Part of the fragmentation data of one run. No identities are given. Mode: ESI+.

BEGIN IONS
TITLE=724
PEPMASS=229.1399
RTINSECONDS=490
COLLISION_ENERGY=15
109.0745 49
131.0558 49
132.0785 35
132.0881 58
133.1023 100
144.0925 60
171.0785 54
185.0200 86
196.0346 35
211.0614 44
214.0470 40
229.1359 63
END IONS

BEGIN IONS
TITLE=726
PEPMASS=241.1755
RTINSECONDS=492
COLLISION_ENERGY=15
104.9000 59
110.9095 70
112.0420 59
136.9477 61
138.9964 61
162.1080 95
166.0729 59
180.7892 80
181.8230 73
184.2227 93
186.1020 64
195.0330 77
208.1863 64
209.1310 59
217.1567 68
223.1721 66
229.2905 100
234.9045 86
END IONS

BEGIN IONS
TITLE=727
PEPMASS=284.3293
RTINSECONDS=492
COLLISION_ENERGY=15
107.1401 5
110.9776 7
150.9746 5
170.0595 14
177.2009 7
204.9223 15
216.8851 5
223.9544 13
226.1548 22
228.9985 7
231.7485 10
276.8481 6
284.3311 100
END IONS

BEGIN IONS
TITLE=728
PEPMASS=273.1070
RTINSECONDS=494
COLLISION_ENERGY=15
110.0710 40
115.0944 100
144.0542 31
152.0680 35
153.0666 58
155.0850 53
157.0965 65
177.9781 47
187.1494 40
215.1125 35
229.1678 31
257.1938 71
END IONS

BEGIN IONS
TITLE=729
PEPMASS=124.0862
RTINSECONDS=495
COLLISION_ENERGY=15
107.0600 100
END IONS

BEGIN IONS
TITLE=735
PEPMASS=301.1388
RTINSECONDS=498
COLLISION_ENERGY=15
112.9536 46
130.0630 51
131.0699 74
135.0914 71
138.9641 40
148.0680 46
169.0974 94
170.1049 69
178.9616 43
186.2126 69
197.1071 43
208.1065 66
219.8833 74
242.1090 46
282.8703 100
END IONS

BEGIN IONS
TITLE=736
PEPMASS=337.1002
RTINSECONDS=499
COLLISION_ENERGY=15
128.0616 100
179.1148 67
181.0901 64
238.0872 42
305.7351 72
322.8509 39
337.0952 47
END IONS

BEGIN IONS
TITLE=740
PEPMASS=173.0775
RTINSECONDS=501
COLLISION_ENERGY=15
115.0532 63
132.0789 75
142.0547 100
END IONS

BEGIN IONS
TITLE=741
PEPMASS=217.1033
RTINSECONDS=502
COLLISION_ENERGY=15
109.0775 62
120.0891 66
129.0617 90
137.9192 52
144.9964 58
151.0454 86
217.1044 100
END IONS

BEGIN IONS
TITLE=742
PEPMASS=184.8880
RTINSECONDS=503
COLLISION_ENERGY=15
152.0597 61
169.0704 45
181.5422 100
END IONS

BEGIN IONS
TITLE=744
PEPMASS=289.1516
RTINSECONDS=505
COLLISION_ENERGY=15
100.0091 47
100.8736 63
113.0145 47
151.0936 51
154.1393 56
155.8125 100
182.0553 89
184.8996 61
192.1016 48
209.2269 73
215.0633 52
221.1498 59
231.0221 55
235.9290 49
245.0973 53
265.0349 49
265.1937 65
286.9077 49
END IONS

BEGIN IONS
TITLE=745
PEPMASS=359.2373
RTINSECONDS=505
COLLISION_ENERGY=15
117.0710 3
136.0436 4
153.0693 11
154.9734 4
184.0862 5
201.1036 8
230.9984 7
263.1593 4
268.2957 100
269.2999 16
277.9960 5
280.8186 3
289.7293 4
303.1555 9
315.9628 5
324.3636 9
357.3750 4
359.2378 71
END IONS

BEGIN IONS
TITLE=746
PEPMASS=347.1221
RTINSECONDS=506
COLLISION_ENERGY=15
117.9879 60
122.8588 44
154.0361 85
212.7697 95
223.0267 35
226.1005 42
231.2437 100
265.2978 40
296.0368 48
339.4052 83
END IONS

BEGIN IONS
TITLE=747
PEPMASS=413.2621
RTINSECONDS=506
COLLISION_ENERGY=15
128.9525 77
132.0996 61
222.9073 74
282.8705 61
282.8758 47
301.1444 74
305.3170 52
308.9013 68
343.3894 94
348.0742 81
370.1413 71
400.8088 100
413.2670 65
END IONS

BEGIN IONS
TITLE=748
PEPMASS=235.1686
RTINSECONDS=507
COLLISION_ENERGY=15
116.9598 57
138.8890 38
151.9600 100
154.8918 42
165.0699 38
178.0779 44
179.1037 88
235.1680 58
END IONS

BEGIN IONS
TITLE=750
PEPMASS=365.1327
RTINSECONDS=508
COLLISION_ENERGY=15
104.0988 35
128.9592 37
187.2281 41
212.0351 37
230.0745 42
241.2409 35
242.0473 39
245.1227 38
271.2764 51
275.9019 44
282.8727 41
289.2385 42
305.1488 51
332.2433 42
350.0514 37
350.9165 41
356.2814 100
356.9500 39
END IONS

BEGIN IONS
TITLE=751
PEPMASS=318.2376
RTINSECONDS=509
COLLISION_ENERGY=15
157.9769 10
163.1462 15
174.0642 22
179.9640 15
182.9628 26
186.1886 17
193.0167 12
202.0562 13
218.1123 14
219.0344 10
220.7949 10
223.0539 17
230.1673 13
233.1410 14
237.8444 13
302.2021 9
316.3551 23
318.2371 100
END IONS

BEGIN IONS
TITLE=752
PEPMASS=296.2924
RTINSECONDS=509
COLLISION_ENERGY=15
101.9440 22
174.0892 16
192.1432 19
201.1161 29
203.1541 17
217.8882 12
223.1262 37
228.1479 20
232.1470 33
240.0803 11
262.9436 11
296.2918 100
END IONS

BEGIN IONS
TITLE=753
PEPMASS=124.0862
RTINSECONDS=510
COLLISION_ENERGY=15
105.1152 100
END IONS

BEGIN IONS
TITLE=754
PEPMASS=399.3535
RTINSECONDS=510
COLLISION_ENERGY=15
107.0843 12
151.0089 16
215.0585 17
246.8900 17
251.2079 14
262.1470 17
283.2630 16
296.2569 14
296.2910 90
297.2814 15
297.2927 20
311.2879 84
311.2946 100
311.7539 12
312.2936 40
313.3004 31
359.3948 15
371.2526 15
END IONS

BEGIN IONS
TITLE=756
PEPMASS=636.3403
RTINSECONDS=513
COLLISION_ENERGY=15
114.0894 13
144.9289 29
201.0852 12
254.8447 15
318.8443 11
337.0206 12
369.1567 14
380.8215 14
388.8574 14
390.7677 14
392.7383 12
457.9380 18
465.0330 14
538.7802 14
571.3080 45
580.7527 19
592.4077 12
636.3414 100
END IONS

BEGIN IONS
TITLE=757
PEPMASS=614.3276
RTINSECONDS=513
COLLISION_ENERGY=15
179.9577 20
260.8565 25
275.0654 16
315.1942 14
346.7950 22
362.8111 16
396.8983 28
408.8693 16
409.1301 16
412.7810 15
431.2667 31
435.2084 17
437.8115 18
450.7091 15
488.0962 16
587.6227 22
603.3236 18
614.3302 100
END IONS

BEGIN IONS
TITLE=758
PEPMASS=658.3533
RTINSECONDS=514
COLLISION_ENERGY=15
158.9582 67
242.8478 66
252.8773 52
320.8582 100
346.8204 46
346.8432 36
360.8212 51
364.8226 34
365.1273 54
365.1370 59
388.7912 36
399.1089 43
456.8384 62
470.7489 48
529.8678 33
590.8271 49
624.3535 36
640.4077 43
END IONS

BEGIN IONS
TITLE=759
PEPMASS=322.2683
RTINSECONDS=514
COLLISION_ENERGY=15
128.9513 69
134.8913 73
150.0425 92
167.0838 100
221.1492 92
228.0354 69
229.0905 81
264.1667 96
281.2921 96
286.0655 62
294.9250 73
304.8506 77
END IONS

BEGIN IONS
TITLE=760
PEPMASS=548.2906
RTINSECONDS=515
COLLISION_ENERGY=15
150.9747 5
222.9036 6
243.1169 11
264.8640 6
278.8025 6
280.8443 9
311.2373 8
352.1564 6
381.1137 7
381.8138 11
383.9646 12
392.1909 6
395.9886 6
444.9464 8
465.7540 6
471.5719 14
548.2880 100
548.2978 37
END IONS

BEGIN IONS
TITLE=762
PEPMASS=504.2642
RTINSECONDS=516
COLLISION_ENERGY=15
112.9478 22
140.8299 25
149.1954 23
200.8218 24
221.1629 24
284.2029 28
287.3199 27
312.6598 37
326.7311 35
339.1979 24
363.0655 26
364.8221 29
400.3270 40
437.9347 31
476.4799 44
493.6681 23
496.2132 24
504.2619 100
END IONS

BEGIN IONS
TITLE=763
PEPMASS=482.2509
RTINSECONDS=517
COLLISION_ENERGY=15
103.8729 13
164.9264 13
198.8772 14
278.2098 16
292.2660 14
297.9907 12
304.8468 22
304.8560 15
337.0846 34
338.8976 12
348.3603 16
369.0215 14
386.8010 14
393.2621 13
415.2998 13
419.2165 14
474.1694 17
482.2507 100
END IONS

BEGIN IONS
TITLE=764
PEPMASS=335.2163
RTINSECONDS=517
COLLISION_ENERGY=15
106.0636 31
144.9272 100
145.0617 56
148.9879 31
164.0957 75
173.9842 31
175.9872 62
179.0154 73
180.0774 35
201.8452 40
235.1017 46
237.0185 75
283.0977 44
321.2200 75
324.0390 40
331.2020 33
335.2142 92
335.2207 95
END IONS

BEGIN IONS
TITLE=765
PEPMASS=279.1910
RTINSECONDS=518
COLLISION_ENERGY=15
106.0652 47
109.9489 23
134.0959 51
140.0487 21
152.0615 21
155.0811 33
170.0252 41
171.0355 54
173.0480 34
173.0536 28
201.0446 100
210.1240 27
211.1340 21
242.1937 21
249.1210 50
250.0458 43
250.1288 51
277.1373 46
END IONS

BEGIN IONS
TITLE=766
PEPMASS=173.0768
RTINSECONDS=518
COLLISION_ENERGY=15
106.0647 61
115.0571 40
117.0565 82
133.0549 100
142.0508 53
158.0676 45
159.1036 66
END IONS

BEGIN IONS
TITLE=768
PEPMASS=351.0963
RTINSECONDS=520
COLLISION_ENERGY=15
106.0176 68
115.0930 62
121.1486 69
154.0715 75
160.9191 78
181.0650 60
187.9554 69
211.2082 90
251.8982 54
285.1786 100
287.2585 71
297.6759 90
299.0876 87
319.1487 54
332.1475 57
335.2744 53
344.0512 53
347.1355 53
END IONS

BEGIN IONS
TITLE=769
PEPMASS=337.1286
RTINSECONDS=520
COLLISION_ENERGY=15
203.0685 29
218.8350 29
219.0238 22
229.7863 32
261.0541 32
273.9215 34
279.2484 23
283.3147 100
298.7809 26
305.0914 37
326.1383 25
END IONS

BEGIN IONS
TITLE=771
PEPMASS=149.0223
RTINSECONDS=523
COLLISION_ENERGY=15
108.0427 76
110.0713 100
133.0664 86
END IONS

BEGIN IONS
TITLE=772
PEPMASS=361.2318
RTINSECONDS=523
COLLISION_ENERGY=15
108.0780 37
157.0477 33
158.9622 40
161.0697 43
168.9829 37
249.1080 35
258.0930 35
268.2993 35
277.1066 50
287.1455 27
304.8536 87
322.8668 37
326.8376 23
342.2341 28
343.2401 43
361.2288 100
END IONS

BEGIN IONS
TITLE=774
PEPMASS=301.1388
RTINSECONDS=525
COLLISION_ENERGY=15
108.9630 16
110.0904 28
112.9745 23
157.0513 15
172.9989 14
184.9117 13
195.0751 14
203.8968 13
211.1562 15
220.2790 13
223.0907 14
231.1368 20
237.0386 13
244.7599 15
246.1470 14
268.7067 16
291.7320 16
301.1380 100
END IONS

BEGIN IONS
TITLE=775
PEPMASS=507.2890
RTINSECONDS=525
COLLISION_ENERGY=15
104.0702 44
140.9587 54
199.1092 43
276.2230 56
289.8749 57
312.0400 43
312.7924 56
327.0016 44
334.7937 44
367.0469 57
383.1776 40
386.4532 52
391.6713 57
397.8964 48
433.2371 68
438.3878 54
477.2600 51
480.9802 100
END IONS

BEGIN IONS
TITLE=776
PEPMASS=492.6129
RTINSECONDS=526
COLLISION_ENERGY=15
140.9836 81
163.0379 76
184.0717 79
184.8885 79
222.9079 55
260.1124 100
326.9466 57
327.0964 69
352.1494 95
354.0585 71
364.8217 52
366.8242 71
370.7032 93
378.7795 52
384.7066 52
387.8034 74
402.7765 52
406.3236 57
END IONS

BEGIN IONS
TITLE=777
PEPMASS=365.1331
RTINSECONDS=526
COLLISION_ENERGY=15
224.8993 50
259.8601 100
271.1955 52
275.7396 70
282.8259 39
309.0110 39
348.1019 30
365.1331 57
END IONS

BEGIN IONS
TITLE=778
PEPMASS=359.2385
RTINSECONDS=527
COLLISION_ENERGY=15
158.9648 8
164.9385 13
180.9602 8
184.8860 6
219.0831 8
227.0828 5
234.1134 6
256.0343 5
264.0645 13
275.2923 5
299.8034 12
313.1983 9
341.2023 8
344.8032 6
359.2339 100
359.2408 89
END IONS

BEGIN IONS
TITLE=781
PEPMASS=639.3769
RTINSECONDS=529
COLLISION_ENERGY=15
252.8795 17
284.7570 13
302.8491 13
340.1056 14
354.8863 12
365.1554 16
412.9946 16
439.4470 19
446.8133 10
453.3719 10
463.7102 10
494.2176 11
518.3018 10
520.0316 10
561.4007 12
562.0536 10
639.3676 34
639.3833 100
END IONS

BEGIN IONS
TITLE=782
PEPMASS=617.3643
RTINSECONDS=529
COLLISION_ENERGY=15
138.0524 7
270.1773 8
316.9965 12
320.8600 7
358.8455 9
371.7211 8
376.8406 8
388.7529 8
418.9140 7
504.7041 8
510.9416 9
544.7379 8
559.3986 13
569.4872 17
593.2524 7
602.7120 7
610.3327 14
617.3646 100
END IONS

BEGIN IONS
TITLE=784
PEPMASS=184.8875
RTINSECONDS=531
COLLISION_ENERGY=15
100.9535 83
104.0490 100
119.0496 50
140.9703 50
148.0893 93
155.0654 63
160.0990 53
169.0605 66
END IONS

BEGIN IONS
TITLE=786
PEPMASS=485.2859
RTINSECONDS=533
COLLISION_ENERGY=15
174.1481 10
285.2587 10
285.3568 10
306.3068 10
318.3195 14
356.9898 10
363.4334 13
370.0427 10
374.0959 11
396.1550 19
407.7028 10
407.7128 19
413.9632 11
435.0171 17
439.7708 13
456.7515 11
463.3946 10
485.2882 100
END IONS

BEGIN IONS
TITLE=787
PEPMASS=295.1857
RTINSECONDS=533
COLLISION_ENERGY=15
104.9163 32
113.1398 23
119.0873 28
122.0843 25
139.8837 29
147.1940 100
153.0489 29
164.0722 40
176.8251 38
184.8879 45
189.0327 25
190.8893 32
207.1143 42
225.0699 45
228.0834 34
228.1361 38
256.1516 69
293.1881 29
END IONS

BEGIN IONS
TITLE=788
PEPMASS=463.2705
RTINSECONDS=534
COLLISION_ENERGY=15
161.0197 8
171.0603 5
207.0640 12
211.0902 10
231.0005 5
271.1432 6
293.9509 5
332.8151 6
344.2231 6
350.1074 5
353.0307 5
395.0762 5
401.9278 11
410.6922 5
424.1860 6
429.1973 8
445.7859 8
463.2744 100
END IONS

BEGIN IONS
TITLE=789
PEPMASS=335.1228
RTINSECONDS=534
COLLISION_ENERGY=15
124.1608 94
146.0538 45
168.8915 33
169.0372 39
184.9915 47
189.1924 31
202.1104 35
228.1198 43
237.1100 59
238.1166 49
241.2679 31
253.0847 35
267.0561 41
307.1053 90
309.3747 31
320.1453 67
335.1220 100
END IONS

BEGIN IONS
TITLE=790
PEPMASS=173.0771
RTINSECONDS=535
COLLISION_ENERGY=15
115.0532 72
118.0581 43
119.0714 46
129.0686 100
131.0624 91
132.0824 30
134.0966 33
END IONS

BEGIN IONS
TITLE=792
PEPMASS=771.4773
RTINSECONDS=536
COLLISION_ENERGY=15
112.0380 1
158.9606 1
196.8543 1
234.1812 1
273.0807 1
275.7472 1
304.3227 1
370.0803 2
381.9521 1
427.6618 1
476.2559 2
487.1937 1
546.3868 1
549.6661 1
619.2338 1
685.3592 1
685.3715 2
771.4797 100
END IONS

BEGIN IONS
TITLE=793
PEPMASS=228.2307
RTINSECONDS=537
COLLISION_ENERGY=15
117.0573 28
134.0966 35
143.0865 35
144.0808 41
151.9580 31
157.1004 29
175.1089 100
178.0751 28
185.1074 35
186.0988 28
189.1124 85
211.1155 37
212.1058 44
216.8222 44
228.2290 100
END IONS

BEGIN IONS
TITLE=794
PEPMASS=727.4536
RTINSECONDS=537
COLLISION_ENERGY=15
227.1303 1
252.8746 1
273.0172 1
339.3756 1
408.4355 1
507.2789 1
517.6251 1
550.6732 1
562.0115 1
601.8218 1
620.1260 1
626.6498 1
641.3463 2
663.6869 1
664.4522 1
680.6381 1
722.0018 1
727.4527 100
END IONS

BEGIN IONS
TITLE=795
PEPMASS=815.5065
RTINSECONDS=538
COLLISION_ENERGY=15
158.9630 7
286.7242 9
300.8816 7
544.7018 7
563.7989 8
569.3880 13
584.7097 10
618.7255 7
640.7173 7
670.7806 11
706.6075 7
719.0633 8
719.2054 8
763.1190 7
763.4547 12
783.3500 10
809.6006 8
815.5032 100
END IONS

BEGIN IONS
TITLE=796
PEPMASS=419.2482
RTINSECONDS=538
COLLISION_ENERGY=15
109.0847 76
140.0652 49
149.0238 61
184.8845 71
199.0264 46
229.0414 76
232.8858 37
242.8411 68
252.0266 41
269.0384 100
276.1369 88
298.2735 68
303.1377 56
304.1525 63
307.2249 44
316.8534 49
324.9312 95
361.7832 37
END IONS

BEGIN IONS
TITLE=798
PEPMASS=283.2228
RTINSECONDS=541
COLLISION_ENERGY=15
110.0682 35
118.0619 54
128.0606 63
134.0984 94
135.0985 22
136.1001 51
184.8822 30
185.1154 22
213.1270 38
237.0533 40
240.1038 46
283.2239 100
END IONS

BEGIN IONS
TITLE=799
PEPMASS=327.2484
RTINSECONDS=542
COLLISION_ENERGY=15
109.1046 58
146.0509 60
187.1426 43
190.0538 62
213.1130 70
220.1721 48
244.1727 65
245.1128 58
252.0440 58
268.0104 48
273.1214 100
327.2442 38
END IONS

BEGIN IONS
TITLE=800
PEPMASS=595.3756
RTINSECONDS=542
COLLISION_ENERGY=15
105.0714 19
184.8860 11
188.1306 8
206.0673 5
238.8747 6
301.0743 6
323.8669 5
331.1670 9
334.8820 5
377.1564 10
389.1789 6
413.2689 6
421.8713 5
464.7412 5
514.6016 7
562.7221 7
567.2939 6
595.3770 100
END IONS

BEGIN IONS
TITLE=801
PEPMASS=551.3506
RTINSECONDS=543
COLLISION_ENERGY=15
105.0683 7
105.0724 6
113.0416 7
126.9723 6
165.0428 10
175.0376 5
184.8861 15
234.0625 7
273.1661 5
332.9846 6
339.1067 7
373.0757 15
418.3279 10
419.3381 10
419.8847 8
487.0240 6
492.3923 6
551.3503 100
END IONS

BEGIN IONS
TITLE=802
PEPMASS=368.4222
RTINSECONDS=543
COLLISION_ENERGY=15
115.0545 6
152.0623 6
242.9158 5
251.0453 5
282.8732 9
295.1933 9
313.1993 8
327.0688 7
327.2294 4
329.1118 5
353.1669 4
368.4224 100
END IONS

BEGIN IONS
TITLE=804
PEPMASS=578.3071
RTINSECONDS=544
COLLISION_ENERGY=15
206.7784 9
246.0863 8
260.1512 9
271.0574 8
294.1474 10
344.7361 10
350.6521 9
363.1411 9
408.9980 11
432.9325 9
448.7138 9
511.1586 9
514.9241 9
530.6603 17
530.9903 12
548.5089 9
561.7610 12
578.3055 100
END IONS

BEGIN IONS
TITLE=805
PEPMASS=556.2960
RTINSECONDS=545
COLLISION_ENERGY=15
146.1087 10
158.9620 7
186.9965 8
243.1178 7
275.0441 8
319.1552 9
339.2064 7
349.1956 8
354.0261 7
357.1821 10
399.6868 7
462.0878 11
496.7500 9
504.2574 7
514.1667 8
544.6852 11
556.2922 100
556.3009 56
END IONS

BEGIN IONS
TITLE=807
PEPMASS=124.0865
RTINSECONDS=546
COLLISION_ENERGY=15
103.9711 100
END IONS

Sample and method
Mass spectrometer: Waters SYNAPT G2-S
